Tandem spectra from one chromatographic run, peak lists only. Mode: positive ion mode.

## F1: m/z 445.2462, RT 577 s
- (445.2411 100)
- (443.3319 23)
- (443.2976 26)
- (441.9141 4)
- (430.3750 5)
- (404.9803 5)
- (400.2445 5)
- (399.2440 11)
- (341.1881 5)
- (336.9837 7)
- (287.1180 8)
- (283.1435 6)
- (249.1308 7)
- (206.8766 6)
- (195.1362 5)
- (189.1318 6)
- (177.1113 7)
- (167.0566 13)
- (147.0695 7)

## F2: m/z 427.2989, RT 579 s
- (427.3029 100)
- (425.2867 5)
- (425.2217 4)
- (416.8234 6)
- (409.3779 5)
- (386.9873 5)
- (381.2623 3)
- (367.1780 3)
- (258.8884 4)
- (223.2036 3)
- (217.1581 4)
- (183.1646 5)
- (175.0307 4)
- (165.1271 5)
- (165.0891 4)
- (136.1206 4)
- (90.9719 5)

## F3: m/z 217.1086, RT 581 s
- (215.1282 100)
- (192.1154 74)
- (151.9807 66)

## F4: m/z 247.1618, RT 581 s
- (247.1626 24)
- (206.1412 7)
- (204.1334 6)
- (169.0861 7)
- (165.1111 24)
- (148.0845 12)
- (125.0851 4)
- (124.0868 100)
- (104.9915 4)

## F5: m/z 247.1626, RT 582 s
- (247.1651 11)
- (230.1399 8)
- (219.1672 5)
- (189.2190 6)
- (189.1127 4)
- (165.1133 21)
- (125.0776 6)
- (124.0852 100)
- (107.0580 6)
- (83.0581 7)

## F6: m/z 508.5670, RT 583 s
- (506.5253 39)
- (506.4956 42)
- (506.2894 13)
- (505.3307 19)
- (503.5517 12)
- (498.1620 15)
- (462.3308 14)
- (389.1993 13)
- (343.2191 19)
- (311.1524 13)
- (304.9954 18)
- (299.3035 14)
- (298.2772 12)
- (290.9692 18)
- (288.2003 16)
- (285.8703 13)
- (284.1772 16)
- (283.2787 34)
- (283.1628 12)
- (282.2789 100)
- (281.2970 15)
- (273.2152 13)
- (272.9726 30)
- (271.2725 21)
- (268.3097 25)
- (255.2478 13)
- (254.2502 51)
- (253.2663 47)
- (242.8706 13)
- (236.1587 19)
- (198.0135 14)
- (190.8929 13)
- (176.9980 12)
- (175.0321 17)
- (125.0203 18)
- (99.0811 15)

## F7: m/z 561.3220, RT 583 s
- (561.3300 100)
- (559.5142 31)
- (559.3722 84)
- (558.5290 5)
- (558.4201 6)
- (543.4372 5)
- (541.0994 12)
- (531.9643 6)
- (519.8426 6)
- (516.3235 7)
- (515.3201 31)
- (501.5256 7)
- (497.4849 6)
- (469.3277 9)
- (391.1589 6)
- (377.2414 9)
- (360.2819 8)
- (325.1158 5)
- (321.2557 7)
- (310.3097 28)
- (309.3175 8)
- (307.2222 5)
- (299.3038 9)
- (296.3001 8)
- (295.3275 13)
- (284.2868 6)
- (282.2773 47)
- (266.2288 8)
- (244.8446 5)
- (185.1176 11)
- (183.0610 7)
- (171.1385 7)
- (167.0078 6)
- (124.0899 9)
- (106.9689 9)
- (80.9485 5)

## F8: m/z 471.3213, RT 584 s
- (469.5568 18)
- (469.3858 19)
- (469.3179 20)
- (468.5406 100)
- (468.2754 26)
- (437.7358 26)
- (384.8679 15)
- (316.9134 12)
- (284.8190 11)
- (249.0723 17)
- (209.0219 20)
- (207.1281 13)
- (205.1122 21)
- (187.0396 17)
- (181.0626 26)
- (167.1049 17)
- (89.0595 14)

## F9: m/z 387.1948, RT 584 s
- (385.2537 100)
- (385.2154 19)
- (371.2326 11)
- (342.1991 13)
- (341.2030 28)
- (308.1937 10)
- (294.1725 16)
- (293.2146 17)
- (168.0733 16)
- (80.9459 14)

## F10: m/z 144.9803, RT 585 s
- (144.9804 50)
- (132.9735 2)
- (131.9582 12)
- (123.9598 4)
- (122.9691 3)
- (121.9655 100)

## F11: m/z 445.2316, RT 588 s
- (443.3067 83)
- (443.2523 20)
- (443.2032 18)
- (426.2032 22)
- (408.2399 21)
- (402.9888 30)
- (399.2272 100)
- (372.2509 34)
- (341.1923 20)
- (326.0545 27)
- (315.1221 22)
- (304.0925 18)
- (235.1727 26)
- (220.0881 20)
- (218.9808 18)
- (145.0989 33)

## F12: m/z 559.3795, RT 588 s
- (559.3829 100)
- (557.5303 7)
- (557.3849 10)
- (556.5275 5)
- (556.4827 5)
- (556.4070 5)
- (556.3400 10)
- (541.5439 4)
- (538.5246 4)
- (511.3496 4)
- (494.9269 5)
- (489.2051 4)
- (402.4203 5)
- (401.2179 5)
- (389.8565 5)
- (329.2847 6)
- (311.2957 5)
- (302.0718 6)
- (282.0527 6)
- (233.1748 5)
- (222.9671 4)
- (166.0922 5)
- (140.0434 5)
- (122.0968 4)
- (117.0943 5)
- (92.0669 7)
- (89.0586 7)
- (88.0441 7)

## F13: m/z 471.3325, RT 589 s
- (471.3301 100)
- (469.5453 10)
- (469.4543 3)
- (469.2383 3)
- (469.1931 4)
- (468.5517 24)
- (468.4523 4)
- (468.2297 4)
- (451.0792 3)
- (437.3132 4)
- (379.8072 3)
- (348.2202 4)
- (318.9904 4)
- (254.8606 3)
- (149.0445 4)
- (139.0212 4)
- (138.0632 3)
- (134.0897 3)
- (104.9695 4)
- (83.9730 3)
- (80.9467 3)

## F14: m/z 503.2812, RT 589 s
- (503.2802 100)
- (501.5117 7)
- (501.4595 5)
- (501.3508 10)
- (501.2267 7)
- (500.4170 5)
- (500.3699 5)
- (500.2489 5)
- (462.9963 6)
- (457.2721 12)
- (417.2414 9)
- (353.2318 8)
- (335.0714 6)
- (322.1698 8)
- (319.0024 9)
- (265.1024 5)
- (209.0887 6)
- (203.1835 5)
- (165.0945 6)
- (142.1668 7)
- (108.0937 5)

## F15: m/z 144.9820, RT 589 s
- (144.9781 15)
- (131.9603 11)
- (125.0722 4)
- (121.9659 100)

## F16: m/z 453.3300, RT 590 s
- (453.3314 100)
- (451.2464 7)
- (451.1613 6)
- (430.8689 6)
- (418.9723 10)
- (387.1881 5)
- (382.9682 5)
- (371.2259 4)
- (363.2169 8)
- (346.7558 7)
- (308.8470 7)
- (286.9839 7)
- (284.8080 6)
- (282.9258 4)
- (205.1446 8)
- (205.0506 5)
- (188.9061 7)
- (188.0407 5)
- (187.0336 49)
- (157.1143 9)
- (155.9748 6)
- (106.9652 6)
- (99.0798 8)
- (77.0571 4)

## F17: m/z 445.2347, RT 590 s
- (445.2398 100)
- (443.3335 20)
- (443.2677 6)
- (442.3534 4)
- (430.0967 5)
- (416.9643 4)
- (399.2531 8)
- (399.2271 7)
- (360.0237 4)
- (311.1748 4)
- (305.1590 5)
- (295.1841 7)
- (277.1378 5)
- (273.1879 4)
- (262.1526 4)
- (240.2361 4)
- (226.1230 7)
- (216.9202 5)
- (202.1182 5)

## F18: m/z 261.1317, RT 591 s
- (261.1313 100)
- (175.0632 5)
- (146.0556 5)
- (113.0601 5)
- (90.9773 7)

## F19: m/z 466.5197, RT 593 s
- (464.5524 87)
- (464.3132 60)
- (464.2106 44)
- (449.3411 62)
- (422.3663 38)
- (407.2315 64)
- (407.1369 67)
- (400.7298 60)
- (350.3018 60)
- (304.1109 36)
- (303.8690 49)
- (301.0576 49)
- (239.1428 44)
- (221.1321 44)
- (215.2632 51)
- (214.2580 100)
- (153.1752 93)
- (85.1020 56)

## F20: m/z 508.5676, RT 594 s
- (506.9785 30)
- (506.5898 39)
- (506.5438 81)
- (506.3331 45)
- (505.5230 33)
- (505.3238 100)
- (502.3459 42)
- (488.5068 23)
- (447.2686 46)
- (423.9827 35)
- (392.2383 28)
- (344.8225 48)
- (341.0077 25)
- (326.1866 42)
- (299.3129 29)
- (284.2928 33)
- (273.9419 33)
- (271.3158 32)
- (271.2714 29)
- (270.3158 38)
- (254.2728 38)
- (237.9191 58)
- (228.2043 39)
- (177.1098 39)
- (157.1254 46)
- (154.0188 28)
- (89.0596 42)

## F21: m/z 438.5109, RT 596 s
- (436.9623 14)
- (436.2213 13)
- (405.3582 16)
- (395.3042 18)
- (393.3275 19)
- (389.2126 15)
- (379.1723 19)
- (378.4069 11)
- (377.2531 11)
- (317.2108 20)
- (203.1263 22)
- (197.1186 18)
- (173.0208 21)
- (161.0147 16)
- (145.0888 23)
- (98.9839 100)
- (89.0573 12)

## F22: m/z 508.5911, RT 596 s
- (508.5836 100)
- (506.5790 3)
- (506.3384 7)
- (505.3159 2)
- (497.2746 4)
- (493.4186 3)
- (466.9698 3)
- (465.3665 2)
- (453.5057 3)
- (450.2432 3)
- (425.1825 3)
- (352.7953 3)
- (340.0414 3)
- (339.2867 3)
- (311.0937 3)
- (303.1825 2)
- (282.2737 2)
- (256.3018 2)
- (253.2605 3)
- (205.1204 4)
- (196.2035 2)
- (141.1592 2)
- (137.0960 4)
- (117.0507 3)

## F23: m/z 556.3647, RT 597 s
- (556.3619 36)
- (554.5698 31)
- (554.4265 95)
- (554.3028 34)
- (553.8851 25)
- (553.8464 23)
- (553.3446 100)
- (550.3287 14)
- (537.4011 34)
- (535.4466 16)
- (526.3943 24)
- (512.3452 16)
- (495.5688 30)
- (493.2450 23)
- (471.3435 17)
- (447.9972 20)
- (430.0844 21)
- (372.0880 21)
- (369.2237 27)
- (341.2965 18)
- (328.2081 27)
- (327.2077 28)
- (312.2898 17)
- (311.2703 14)
- (299.0731 16)
- (293.2203 22)
- (261.1645 19)
- (225.0440 23)
- (215.1686 16)
- (189.1581 25)
- (175.1148 21)
- (167.0574 27)
- (165.0763 34)
- (146.1102 40)
- (117.0883 22)
- (87.0441 39)

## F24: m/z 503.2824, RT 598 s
- (503.2805 100)
- (501.3354 11)
- (500.4579 5)
- (500.3717 6)
- (500.3201 4)
- (500.2522 8)
- (465.4062 6)
- (457.2789 7)
- (436.9726 7)
- (403.3132 6)
- (369.0995 8)
- (343.1992 7)
- (336.9860 4)
- (291.2292 4)
- (243.1606 6)
- (226.9553 8)
- (219.1768 6)
- (218.9354 6)
- (155.0249 8)
- (140.0695 8)
- (82.9427 8)

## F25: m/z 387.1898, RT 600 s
- (385.3430 24)
- (385.2545 100)
- (385.1981 38)
- (371.2254 31)
- (342.1809 15)
- (341.2005 30)
- (339.3408 24)
- (330.3322 24)
- (329.1599 12)
- (299.1548 17)
- (283.1511 23)
- (262.9503 18)
- (208.2104 22)
- (155.1173 28)
- (123.1149 19)
- (80.9471 17)

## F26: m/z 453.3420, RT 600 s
- (451.2204 36)
- (450.3921 10)
- (436.3831 11)
- (415.8007 8)
- (393.2137 15)
- (375.2595 12)
- (372.3168 7)
- (318.7961 8)
- (317.1635 12)
- (314.9835 13)
- (242.2815 11)
- (233.1086 10)
- (216.9255 10)
- (207.0164 10)
- (205.0460 8)
- (187.9883 15)
- (187.0364 100)
- (174.9522 9)
- (135.0054 11)
- (114.1380 11)

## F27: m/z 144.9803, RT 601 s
- (144.9815 14)
- (131.9628 16)
- (121.9647 100)

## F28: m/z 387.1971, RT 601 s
- (387.1979 100)
- (385.2895 22)
- (385.2558 35)
- (345.0133 5)
- (342.1988 6)
- (341.1808 17)
- (315.7048 4)
- (283.1449 5)
- (217.0416 7)
- (168.0789 9)
- (161.1971 5)
- (74.8956 5)

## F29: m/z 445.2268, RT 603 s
- (443.3327 100)
- (443.2974 68)
- (443.1468 14)
- (400.2408 27)
- (399.2322 25)
- (341.1936 19)
- (312.9474 20)
- (184.8806 20)
- (173.0474 26)
- (118.9573 25)

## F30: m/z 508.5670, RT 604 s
- (506.5779 63)
- (506.5200 30)
- (506.2342 46)
- (505.3206 63)
- (488.5186 84)
- (487.4985 42)
- (468.9742 60)
- (468.0562 53)
- (458.9569 32)
- (447.2982 39)
- (438.2552 46)
- (422.2779 37)
- (408.1995 30)
- (390.1865 42)
- (389.2604 33)
- (339.8976 70)
- (319.1679 53)
- (311.1639 47)
- (291.8215 30)
- (283.1768 53)
- (280.2059 54)
- (275.2130 77)
- (271.2659 100)
- (268.3016 40)
- (256.2953 49)
- (243.9536 68)
- (226.2494 39)
- (147.0002 42)
- (133.9740 47)
- (131.0711 32)
- (106.9494 32)

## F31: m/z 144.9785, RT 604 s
- (131.9608 13)
- (123.9814 2)
- (122.9666 2)
- (121.9654 100)

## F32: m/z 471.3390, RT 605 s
- (471.3333 100)
- (469.5493 14)
- (469.4871 6)
- (469.4518 5)
- (469.3579 8)
- (469.3130 6)
- (469.1031 7)
- (468.5426 26)
- (468.3464 4)
- (467.5581 6)
- (443.9602 5)
- (421.3402 5)
- (382.9852 4)
- (349.2239 4)
- (337.0864 5)
- (322.3237 5)
- (288.2043 8)
- (285.1526 4)
- (240.0858 7)
- (236.0144 7)
- (218.9211 6)
- (217.1047 5)
- (187.0362 4)
- (156.9494 4)
- (151.0586 28)
- (122.1027 5)

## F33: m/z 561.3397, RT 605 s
- (559.8281 3)
- (559.5173 40)
- (559.3839 100)
- (559.2603 4)
- (558.5501 2)
- (558.4589 3)
- (558.1059 6)
- (517.5192 5)
- (516.3195 3)
- (515.3193 8)
- (471.9633 3)
- (457.2754 4)
- (446.2953 4)
- (443.3118 3)
- (432.3568 3)
- (428.9904 3)
- (354.0850 5)
- (326.8759 4)
- (310.3149 5)
- (308.9695 3)
- (306.3197 6)
- (304.1810 3)
- (298.9235 2)
- (283.2865 3)
- (282.2838 3)
- (282.2491 4)
- (281.3009 5)
- (277.9557 4)
- (250.2506 3)
- (226.9473 4)
- (222.9717 3)
- (193.0893 2)
- (158.9612 3)
- (153.0542 3)
- (124.9392 4)
- (90.9802 4)

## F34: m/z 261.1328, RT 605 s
- (259.2870 67)
- (246.0516 100)
- (231.8982 85)
- (151.1115 64)

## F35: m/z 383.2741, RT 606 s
- (383.2759 100)
- (381.3367 7)
- (338.3349 7)
- (323.1861 6)
- (228.0802 6)
- (216.9285 7)
- (203.1256 7)
- (162.1348 7)
- (125.0237 6)
- (90.9773 10)

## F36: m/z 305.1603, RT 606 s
- (305.1571 100)
- (303.1392 7)
- (303.0912 7)
- (262.2470 7)
- (254.9909 8)
- (251.9571 21)
- (249.0039 18)
- (227.0874 12)
- (216.8985 5)
- (174.0023 9)
- (163.0697 6)
- (80.9411 5)

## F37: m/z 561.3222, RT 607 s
- (561.3249 94)
- (559.5145 38)
- (559.3866 100)
- (559.2844 5)
- (558.4667 6)
- (558.4009 6)
- (518.2740 10)
- (516.3166 19)
- (515.3173 9)
- (502.4352 6)
- (499.9979 6)
- (466.7753 7)
- (457.2960 10)
- (424.9165 6)
- (411.2754 6)
- (390.3951 7)
- (356.2525 5)
- (343.0482 7)
- (334.2526 5)
- (331.3269 8)
- (311.3395 8)
- (311.1356 5)
- (310.2861 6)
- (309.3305 6)
- (292.2849 8)
- (275.8152 5)
- (255.1531 7)
- (157.1163 7)
- (149.8120 12)
- (145.0199 8)
- (140.9732 6)
- (134.9989 6)
- (117.0882 6)
- (87.0438 6)
- (82.0731 6)
- (80.9476 6)

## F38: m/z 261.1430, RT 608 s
- (246.1785 55)
- (241.8744 58)
- (238.8712 92)
- (220.8687 53)
- (206.1199 68)
- (202.0840 100)
- (90.9779 92)

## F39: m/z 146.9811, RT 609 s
- (146.9779 38)
- (134.9509 3)
- (133.9529 12)
- (123.9630 100)
- (123.9333 3)
- (122.9670 3)

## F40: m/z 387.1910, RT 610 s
- (387.1964 100)
- (385.6907 3)
- (385.2951 11)
- (385.2589 17)
- (385.2175 7)
- (381.0454 4)
- (371.2229 5)
- (346.9738 5)
- (342.1944 4)
- (341.1928 17)
- (340.1063 4)
- (298.9856 4)
- (216.9191 4)
- (132.9885 3)
- (103.0761 6)
- (90.9786 8)

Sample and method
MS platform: maXis
Study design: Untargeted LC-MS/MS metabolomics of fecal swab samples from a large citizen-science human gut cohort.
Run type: blank
Project: AmericanGut3K dataset
Tags: Fecal
